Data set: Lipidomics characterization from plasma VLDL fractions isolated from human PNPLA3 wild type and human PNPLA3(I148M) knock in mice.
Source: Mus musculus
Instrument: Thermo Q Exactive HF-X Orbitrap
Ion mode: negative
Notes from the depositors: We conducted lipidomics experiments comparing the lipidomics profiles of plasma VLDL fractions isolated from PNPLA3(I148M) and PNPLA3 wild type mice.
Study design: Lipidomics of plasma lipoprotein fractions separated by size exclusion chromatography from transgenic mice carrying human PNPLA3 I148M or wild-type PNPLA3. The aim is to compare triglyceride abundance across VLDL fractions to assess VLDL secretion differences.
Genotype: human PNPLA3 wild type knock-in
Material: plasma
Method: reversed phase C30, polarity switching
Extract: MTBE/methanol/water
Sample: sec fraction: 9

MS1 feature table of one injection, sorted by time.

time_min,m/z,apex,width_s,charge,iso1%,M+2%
8.77,343.124,8.3e4,22,-,-,-
8.78,756.945,5.8e4,12,-,-,-
8.80,353.955,6.4e4,20,-,-,-
8.80,456.898,5.8e4,10,-,-,-
8.80,504.875,4.8e4,11,-,-,-
8.81,248.830,9.6e4,37,-,-,-
8.81,242.177,8.7e4,47,-,-,-
8.81,376.068,6.9e4,43,-,-,-
8.83,466.945,8.3e4,9,-,-,-
8.83,299.098,8.1e4,9,-,-,-
8.83,219.098,6.2e4,7,-,-,-
8.83,372.127,5.1e4,8,-,-,-
8.84,359.108,8.7e4,10,-,-,-
8.84,239.067,5.7e4,8,-,-,-
8.84,762.603,5.6e4,5,-,-,-
8.85,250.160,8.2e4,6,-,-,-
8.85,212.965,7.3e4,51,-,-,-
8.85,458.895,5.8e4,12,-,-,-
8.85,346.998,5.7e4,5,-,-,-
8.85,507.208,5.3e4,10,-,-,-
8.87,244.114,8.0e4,15,-,-,-
8.88,540.924,6.4e4,22,-,-,-
8.93,224.955,1.4e5,21,-,-,-
8.93,500.907,7.0e4,28,-,-,-
8.94,814.602,6.4e4,15,-,-,-
8.94,602.853,6.3e4,10,-,-,-
8.94,838.949,5.9e4,4,-,-,-
8.94,317.097,5.0e4,5,-,-,-
8.96,248.827,9.2e4,15,-,-,-
8.96,638.813,7.3e4,15,-,-,-
8.96,330.112,6.9e4,6,-,-,-
8.99,384.948,7.0e4,12,-,-,-
8.99,576.883,6.0e4,11,-,-,-
9.00,248.932,8.8e4,8,-,-,-
9.00,658.820,7.4e4,18,-,-,-
9.02,456.898,5.8e4,10,-,-,-
9.05,586.837,6.5e4,12,-,-,-
9.06,249.964,9.0e4,11,-,-,-
9.06,346.997,7.1e4,7,-,-,-
9.08,466.945,8.3e4,12,-,-,-
9.09,219.879,7.3e4,5,-,-,-
9.11,250.981,9.4e4,37,-,-,-
9.12,756.946,9.3e4,12,-,-,-
9.15,247.795,1.1e5,63,-,-,-
9.15,248.829,1.0e5,25,-,-,-
9.15,243.060,8.2e4,23,-,-,-
9.15,362.876,5.4e4,5,-,-,-
9.16,794.952,5.0e4,5,-,-,-
9.19,253.145,9.0e4,16,-,-,-
9.19,353.955,8.1e4,4,-,-,-
9.19,688.958,5.1e4,6,-,-,-
9.22,362.942,5.6e4,7,-,-,-
9.22,343.124,5.0e4,15,-,-,-
9.25,224.958,1.2e5,12,-,-,-
9.25,249.117,1.0e5,40,-,-,-
9.25,249.964,7.3e4,8,-,-,-
9.25,346.998,6.6e4,16,-,-,-
9.27,208.073,9.1e4,86,-,-,-
9.27,616.870,7.3e4,25,-,-,-
9.27,355.087,5.4e4,9,-,-,-
9.28,640.810,9.3e4,22,-,-,-
9.28,840.947,7.1e4,11,-,-,-
9.28,735.583,5.1e4,18,-,-,-
9.31,582.909,8.1e4,43,-,-,-
9.31,534.932,6.3e4,8,-,-,-
9.34,610.843,8.4e4,25,-,-,-
9.36,642.807,7.7e4,27,-,-,-
9.37,209.154,6.4e4,6,-,-,-
9.39,359.108,8.0e4,28,-,-,-
9.39,284.943,7.8e4,14,-,-,-
9.39,229.008,6.3e4,14,-,-,-
9.40,249.964,8.3e4,6,-,-,-
9.40,231.048,6.1e4,29,-,-,-
9.42,550.945,8.8e4,33,-,-,-
9.42,500.907,7.3e4,34,-,-,-
9.45,224.955,1.5e5,39,-,-,-
9.47,248.730,1.4e5,35,-,-,-
9.47,472.936,5.7e4,7,-,-,-
9.50,263.985,1.8e5,22,-,-,-
9.50,331.973,1.0e5,26,-,-,-
9.50,353.955,7.7e4,14,-,-,-
9.50,634.881,4.8e4,11,-,-,-
9.52,249.117,9.2e4,26,-,-,-
9.55,343.124,7.9e4,29,-,-,-
9.55,372.128,6.6e4,12,-,-,-
9.55,735.583,5.5e4,6,-,-,-
9.56,248.826,8.7e4,12,-,-,-
9.56,346.997,5.1e4,9,-,-,-
9.58,372.114,9.0e4,56,-,-,-
9.58,556.872,5.6e4,7,-,-,-
9.59,280.090,6.5e4,8,-,-,-
9.61,534.932,7.2e4,7,-,-,-
9.61,540.924,7.0e4,7,-,-,-
9.62,245.989,9.5e4,43,-,-,-
9.62,330.112,6.6e4,15,-,-,-
9.62,638.813,5.3e4,6,-,-,-
9.65,208.073,8.6e4,51,-,-,-
9.65,230.041,6.9e4,7,-,-,-
9.65,367.135,6.6e4,19,-,-,-
9.67,658.820,8.3e4,20,-,-,-
9.67,466.945,7.4e4,4,-,-,-
9.67,642.807,7.1e4,19,-,-,-
9.70,747.618,1.0e5,61,-,-,-
9.70,794.951,7.0e4,12,-,-,-
9.70,237.076,6.1e4,6,-,-,-
9.71,616.871,8.9e4,7,-,-,-
9.71,253.145,6.4e4,14,-,-,-
9.74,536.864,9.0e4,28,-,-,-
9.74,212.965,5.7e4,9,-,-,-
9.75,640.810,9.3e4,49,-,-,-
9.77,267.068,8.1e4,18,-,-,-
9.77,230.041,6.5e4,11,-,-,-
9.78,250.160,1.1e5,62,-,-,-
9.78,299.098,7.8e4,26,-,-,-
9.78,540.923,6.2e4,11,-,-,-
9.78,369.103,5.3e4,5,-,-,-
9.78,403.093,5.3e4,4,-,-,-
9.80,514.922,7.1e4,49,-,-,-
9.83,330.112,6.4e4,9,-,-,-
9.84,231.048,6.1e4,4,-,-,-
9.86,242.177,9.5e4,35,-,-,-
9.86,304.914,7.7e4,10,-,-,-
9.89,403.093,6.1e4,5,-,-,-
9.89,236.930,5.9e4,6,-,-,-
9.90,466.945,7.1e4,47,-,-,-
9.90,472.936,7.0e4,9,-,-,-
9.93,688.959,6.4e4,5,-,-,-
9.95,514.921,6.6e4,5,-,-,-
9.96,250.981,8.4e4,33,-,-,-
9.98,249.010,1.7e5,11,-,-,-
9.98,301.526,6.7e4,12,-,-,-
10.02,325.185,8.9e4,8,-,-,-
10.04,362.941,7.6e4,7,-,-,-
10.06,212.965,6.8e4,48,-,-,-
10.06,735.583,5.7e4,5,-,-,-
10.08,500.906,8.7e4,28,-,-,-
10.08,280.090,8.1e4,19,-,-,-
10.08,287.069,6.2e4,5,-,-,-
10.09,249.119,9.1e4,34,-,-,-
10.09,304.914,7.4e4,15,-,-,-
10.11,359.108,1.1e5,33,-,-,-
10.11,249.214,9.9e4,42,-,-,-
10.11,245.989,9.3e4,30,-,-,-
10.11,472.936,8.2e4,7,-,-,-
10.11,249.220,7.7e4,5,-,-,-
10.12,224.954,1.3e5,40,-,-,-
10.12,262.989,1.1e5,15,-,-,-
10.14,403.093,7.3e4,22,-,-,-
10.15,248.730,1.3e5,29,-,-,-
10.18,250.981,8.6e4,11,-,-,-
10.18,285.909,5.9e4,7,-,-,-
10.21,702.588,1.6e5,26,-,-,-
10.21,353.955,9.1e4,26,-,-,-
10.21,299.098,8.7e4,15,-,-,-
10.23,514.894,1.1e5,25,-,-,-
10.23,362.942,7.6e4,19,-,-,-
10.23,301.525,7.6e4,12,-,-,-
10.23,253.145,7.1e4,6,-,-,-
10.23,200.919,4.8e4,9,-,-,-
10.26,552.943,9.2e4,13,-,-,-
10.26,384.949,8.3e4,29,-,-,-
10.26,735.582,7.6e4,10,-,-,-
10.27,367.135,7.4e4,13,-,-,-
10.27,230.041,7.3e4,19,-,-,-
10.29,325.185,7.3e4,15,-,-,-
10.32,248.830,1.2e5,50,-,-,-
10.32,236.930,1.1e5,15,-,-,-
10.32,658.821,5.8e4,10,-,-,-
10.32,582.883,5.6e4,6,-,-,-
10.33,769.573,1.5e5,8,1,47,-
10.33,249.214,1.0e5,14,-,-,-
10.33,357.064,7.4e4,8,-,-,-
10.33,582.909,5.3e4,4,-,-,-
10.36,249.964,1.0e5,13,-,-,-
10.36,393.944,7.6e4,7,-,-,-
10.36,456.898,6.8e4,12,-,-,-
10.36,299.919,6.4e4,8,-,-,-
10.37,311.048,6.1e4,12,-,-,-
10.39,540.924,5.7e4,10,-,-,-
10.39,301.528,4.9e4,4,-,-,-
10.40,640.811,8.0e4,33,-,-,-
10.42,747.618,1.1e5,23,-,-,-
10.42,247.795,1.0e5,61,-,-,-
10.42,249.964,9.8e4,10,-,-,-
10.42,652.829,7.5e4,24,-,-,-
10.42,552.943,6.3e4,19,-,-,-
10.42,372.127,5.7e4,18,-,-,-
10.43,267.068,7.2e4,7,-,-,-
10.43,346.997,6.0e4,5,-,-,-
10.45,330.112,7.8e4,8,-,-,-
10.45,472.936,7.0e4,11,-,-,-
10.45,458.895,6.0e4,15,-,-,-
10.46,311.169,1.1e5,65,-,-,-
10.46,248.933,8.9e4,12,-,-,-
10.48,838.949,8.0e4,56,-,-,-
10.49,534.932,9.3e4,12,-,-,-
10.49,301.524,6.2e4,16,-,-,-
10.51,590.898,6.7e4,26,-,-,-
10.52,726.646,1.0e5,111,-,-,-
10.52,658.819,9.8e4,8,-,-,-
